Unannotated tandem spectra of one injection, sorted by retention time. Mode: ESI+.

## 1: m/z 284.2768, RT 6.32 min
tall | 284.277
medium | 81.019,83.037,88.027,109.053,128.068,282.264

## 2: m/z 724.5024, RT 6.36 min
tall | 548.463,724.501
medium | 549.469,685.437,686.439
short | 104.948,184.860,228.961,326.797,327.812,337.086,346.774,381.281,407.232,495.276,530.446,550.464,563.499,721.426,721.479,722.465

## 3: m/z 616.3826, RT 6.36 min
tall | 616.381
medium | 184.859,535.321,540.007,558.010,560.321
short | 123.001,175.001,195.070,226.850,228.958,242.828,266.872,308.864,337.090,346.771,411.967,455.991,475.993,477.979,536.318,562.326

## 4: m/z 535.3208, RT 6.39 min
tall | 535.321
medium | 184.859,282.261,307.096,479.252,497.277
short | 104.948,132.952,137.022,175.002,183.035,228.956,252.851,266.874,299.293,337.091,346.780,363.168,495.254,533.269,533.359,533.448

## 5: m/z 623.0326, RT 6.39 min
tall | 540.003,623.032
medium | 184.859,331.940,351.947,393.958,413.969,415.962,455.979,475.989,477.983,558.014
short | 289.923,478.982,541.003

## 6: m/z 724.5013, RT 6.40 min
tall | 548.463,685.438,724.501
medium | 534.483,549.467,686.442
short | 163.975,184.859,244.820,282.265,284.799,310.289,346.779,516.467,535.486,552.497,553.497,563.496,585.471,687.449,721.412,721.471

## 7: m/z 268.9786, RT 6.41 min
tall | 104.948
medium | 128.918,184.861,186.968
short | 107.928

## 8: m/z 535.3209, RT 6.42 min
tall | 535.323
medium | 184.859,282.261,479.255
short | 104.946,132.951,141.017,217.081,277.169,302.235,307.095,346.772,349.183,455.304,497.276,533.392

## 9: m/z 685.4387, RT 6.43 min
tall | 685.438
medium | 184.859,490.459,496.472,519.255
short | 104.950,228.957,242.818,266.877,280.252,284.793,346.781,491.461,508.468,520.266,549.494

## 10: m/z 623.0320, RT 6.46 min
tall | 540.003,623.032
medium | 184.859,331.935,353.943,393.960,413.965,415.959,455.986,457.977,475.990,477.985,541.009,558.013
short | 289.924,351.946

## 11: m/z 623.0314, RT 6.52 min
tall | 540.001,623.032
medium | 184.856,331.937,351.946,393.958,413.964,415.967,455.978,475.987,477.982,541.004,558.014
short | 395.963,478.982

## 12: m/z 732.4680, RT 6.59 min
tall | 732.469
medium | 730.457
short | 244.203,310.290,536.503,537.506,554.516,591.534,674.393,675.387,676.406,677.407,712.489,729.527

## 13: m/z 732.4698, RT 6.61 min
tall | 536.501,730.457,732.470
medium | 244.204,292.284,310.294,537.504,554.512,555.512,676.405,729.522
short | 311.293,518.490,519.496,538.507,553.490,674.391,677.407,712.543,728.520

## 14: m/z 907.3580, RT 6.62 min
tall | 726.517,907.357
medium | 727.523,748.503
short | 550.477,728.455,728.524,749.506,886.385

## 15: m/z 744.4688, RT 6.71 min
tall | 663.407,744.471
medium | 548.499,664.407,688.405
short | 163.976,195.067,220.975,324.310,353.178,530.497,550.502,558.483,566.515,567.515,578.528,665.412,685.429,689.402,690.421,730.496,741.533

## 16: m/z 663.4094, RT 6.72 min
tall | 663.409
medium | 607.343
short | 151.038,279.139,280.143,407.231,495.262,521.303,533.267,534.276,551.281,608.348

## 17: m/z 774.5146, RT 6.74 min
tall | 602.510,774.514
medium | 603.514
short | 160.948,220.979,602.447,644.514,714.483,756.498,757.506

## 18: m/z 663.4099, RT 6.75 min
tall | 663.409
medium | 607.346
short | 123.000,151.038,279.137,298.125,407.231,495.263,521.306,533.268,551.322,608.346,660.496

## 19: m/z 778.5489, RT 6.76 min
tall | 775.517,778.549
medium | 602.512,603.513,774.515,776.521
short | 604.517,757.505

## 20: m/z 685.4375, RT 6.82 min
tall | 685.438
medium | 519.259
short | 184.860,284.279,284.793,308.050,347.772,371.095,391.206,421.137,492.476,493.481,494.492,512.498,520.265,683.448

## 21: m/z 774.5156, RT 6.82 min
tall | 774.516
medium | 602.511,756.505
short | 160.947,251.067,283.003,284.791,603.511,757.496,771.471

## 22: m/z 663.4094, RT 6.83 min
tall | 663.410
medium | 124.045,182.867,184.858,279.130,439.188,495.262,496.274,522.440,551.328,607.361,607.390,660.481,661.435

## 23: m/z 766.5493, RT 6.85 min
tall | 766.548
medium | 590.511,591.512
short | 592.517,632.521

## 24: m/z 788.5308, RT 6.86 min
tall | 788.530
short | 160.952,550.511,726.537,732.500,733.510,770.517,771.526,772.533,786.535

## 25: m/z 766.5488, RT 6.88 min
tall | 766.549
medium | 590.511,591.515
short | 592.516

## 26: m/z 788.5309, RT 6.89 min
tall | 788.531
short | 550.511,551.518,568.529,732.499,733.513,770.519,771.525,772.521,785.529

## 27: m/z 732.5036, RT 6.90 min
tall | 732.503
medium | 536.497,560.499
short | 158.970,160.949,220.977,238.989,244.204,292.286,310.298,495.490,512.500,518.498,537.503,554.502,555.524,561.505,672.501,714.492,715.498,716.505,729.545

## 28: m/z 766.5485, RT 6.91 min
tall | 766.549
medium | 590.511,591.513
short | 592.519

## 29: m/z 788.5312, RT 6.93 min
tall | 788.531
short | 158.970,160.949,220.977,550.518,551.521,562.323,568.528,616.522,617.539,726.531,732.501,733.509,770.518,771.525,772.512,786.545

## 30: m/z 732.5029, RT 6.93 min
tall | 560.499,732.503
medium | 561.504,714.493
short | 198.994,244.202,536.502,537.504,538.514,556.466,602.513,670.523,715.501

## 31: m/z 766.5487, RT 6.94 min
tall | 766.549
medium | 590.512,591.514
short | 324.309,576.532,577.537,592.517,594.547

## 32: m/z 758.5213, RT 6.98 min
tall | 758.520
medium | 564.534,740.505,755.552
short | 220.980,272.238,292.280,310.295,546.528,560.487,565.537,579.515,582.475,582.542,586.518,587.524,698.488,741.516,754.552,755.485,756.483,756.547

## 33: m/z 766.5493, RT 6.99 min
tall | 766.549
medium | 576.533,590.511,591.514,763.558
short | 102.083,270.225,306.301,324.308,342.325,558.521,559.522,577.536,586.519,587.523,592.516,594.544,595.550,632.522,685.441,762.545,764.563

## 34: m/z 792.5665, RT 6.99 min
tall | 789.537,792.565
medium | 616.528,617.531,735.434,788.530,790.539
short | 618.524,732.504,733.500,736.439,737.449,771.529

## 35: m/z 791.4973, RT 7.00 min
tall | 791.498
medium | 788.531,789.535
short | 616.528,617.526,732.503,735.435,736.435,737.435,770.524,771.525

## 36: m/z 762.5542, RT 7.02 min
tall | 586.515,590.510,759.525,762.555
medium | 564.530,565.535,587.520,591.513,760.524
short | 272.240,273.245,292.287,310.296,311.300,547.527,566.534,582.538,583.545,584.560,588.516,685.434,758.514

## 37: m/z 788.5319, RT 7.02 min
tall | 788.533
medium | 379.092,735.432,736.436,784.532,785.540,786.540
short | 315.068,333.081,351.096,389.150,407.158,417.218,435.157,445.216,509.242,519.293,616.526,732.499,733.506,767.524,770.511

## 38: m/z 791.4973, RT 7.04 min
tall | 791.497
medium | 788.530,789.534
short | 616.530,732.506,735.433,736.436,770.520

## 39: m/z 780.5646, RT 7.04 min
tall | 780.565
medium | 604.529,605.529
short | 155.038,184.860,315.067,590.549,602.509,606.536,646.537,692.470,776.533,777.482,778.488,778.562

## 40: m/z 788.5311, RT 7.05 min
tall | 788.531
medium | 732.501,735.434,785.540
short | 269.063,287.074,333.083,343.141,351.093,361.151,379.092,407.159,417.217,435.157,445.214,463.227,616.531,736.441,770.519,771.527,784.524,786.545

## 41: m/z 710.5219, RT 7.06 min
tall | 534.483,710.521
medium | 310.294,495.264,520.506,535.488,538.515,551.323,607.390,663.454
short | 284.276,292.281,328.308,502.486,521.504,536.487,552.329,576.495,608.393,664.459,707.495

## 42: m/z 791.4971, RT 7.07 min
tall | 791.498
medium | 788.533,789.535
short | 616.529,732.501,733.511,735.435,736.433,770.519

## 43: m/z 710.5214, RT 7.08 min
tall | 534.483,710.521
medium | 310.292,495.258,520.507,521.507,535.486,538.517,551.324,607.391,663.456
short | 228.210,284.276,292.282,328.304,496.267,536.488,539.521,552.327,571.467,608.395,664.453

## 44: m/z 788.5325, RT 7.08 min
tall | 788.533
medium | 732.506,735.429,785.535
short | 269.061,315.143,343.141,379.092,389.146,417.218,445.208,519.283,591.557,616.527,661.361,679.380,733.512,736.434,770.515,771.521,784.545,786.551

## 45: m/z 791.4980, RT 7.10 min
tall | 791.498
medium | 788.533,789.534
short | 616.525,661.363,732.502,733.513,735.432,736.433,770.514

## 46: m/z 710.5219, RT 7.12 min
tall | 520.506,534.482,710.522
medium | 228.211,292.282,310.298,495.261,521.504,535.486,538.514,551.332,552.325,607.396,608.392,663.450,664.461
short | 163.977,284.280,496.258,536.488,549.487,696.548

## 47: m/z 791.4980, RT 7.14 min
tall | 791.498
medium | 788.530,789.538
short | 123.002,616.529,732.506,735.431,736.433,770.523,771.530

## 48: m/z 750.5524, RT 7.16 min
tall | 574.514,750.552
medium | 575.519
short | 576.525

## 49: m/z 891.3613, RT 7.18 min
tall | 891.362
medium | 772.536,773.539
short | 181.056,415.137,416.138,689.550,710.501,754.536,770.551,771.504,774.537,775.540

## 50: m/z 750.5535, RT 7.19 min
tall | 574.515,750.553
medium | 575.519
short | 576.525

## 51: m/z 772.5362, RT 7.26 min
tall | 772.536
medium | 600.533
short | 104.948,158.968,160.949,220.979,223.039,284.989,299.046,324.311,355.057,359.014,371.089,429.078,534.523,550.475,578.553,601.537,616.524,713.520,754.523,755.531

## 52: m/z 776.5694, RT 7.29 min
tall | 600.532,776.570
medium | 601.534,773.539,774.542
short | 223.039,299.044,355.053,359.018,371.088,550.478,551.481,576.495,579.551,602.536,772.534

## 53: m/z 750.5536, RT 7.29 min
tall | 750.552
medium | 324.312,560.536,574.515,575.520,578.554
short | 254.225,306.298,342.325,550.477,551.477,556.500,561.541,576.514,577.497,579.554,736.581,747.471,747.512,748.505

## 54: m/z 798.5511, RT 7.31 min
tall | 795.584,798.552
medium | 184.860,576.494,577.500,794.582,796.588
short | 104.949,139.039,176.040,186.964,220.981,268.981,550.482,551.478,574.474,618.540,619.549,620.551,780.542,781.539,795.443

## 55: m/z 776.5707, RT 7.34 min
tall | 576.496,773.539,776.570
medium | 577.501,600.531,601.536,772.539,774.538
short | 579.559,755.528

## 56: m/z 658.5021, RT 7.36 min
tall | 576.495,577.499
medium | 578.506,598.479
short | 372.273,599.479

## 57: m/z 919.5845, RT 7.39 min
tall | 919.584
short | 175.001,186.966,254.962,576.506,602.525,750.553,772.536,773.535,863.517,864.529

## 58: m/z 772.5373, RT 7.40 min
tall | 772.536
short | 184.861,220.978,548.471,550.479,576.495,577.504,596.496,597.495,600.531,601.524,602.511,685.434,686.449,687.449,688.444,710.536,712.513,754.531,755.535,756.523,769.639

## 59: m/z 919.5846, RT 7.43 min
tall | 919.583
short | 175.005,186.964,346.774,550.488,576.494,577.501,602.511,750.555,751.554,772.544,773.549,799.544,863.512,864.522

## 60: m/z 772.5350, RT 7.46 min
tall | 772.536
medium | 576.493,600.535
short | 220.978,244.929,255.106,519.258,520.270,550.475,551.486,577.498,578.484,601.538,685.441,686.432,687.442,701.440,710.534,754.525,755.532,756.512,769.623

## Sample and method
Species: Xenorhabdus hominickii
MS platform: impact HD
Preparation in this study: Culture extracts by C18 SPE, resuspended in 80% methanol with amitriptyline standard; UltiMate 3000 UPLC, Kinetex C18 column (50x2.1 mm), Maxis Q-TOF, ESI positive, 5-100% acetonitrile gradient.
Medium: DSMZ medium 1
Strain: DSM 17903
Setting: growth temperature 30 C
Extract: methanol
Study: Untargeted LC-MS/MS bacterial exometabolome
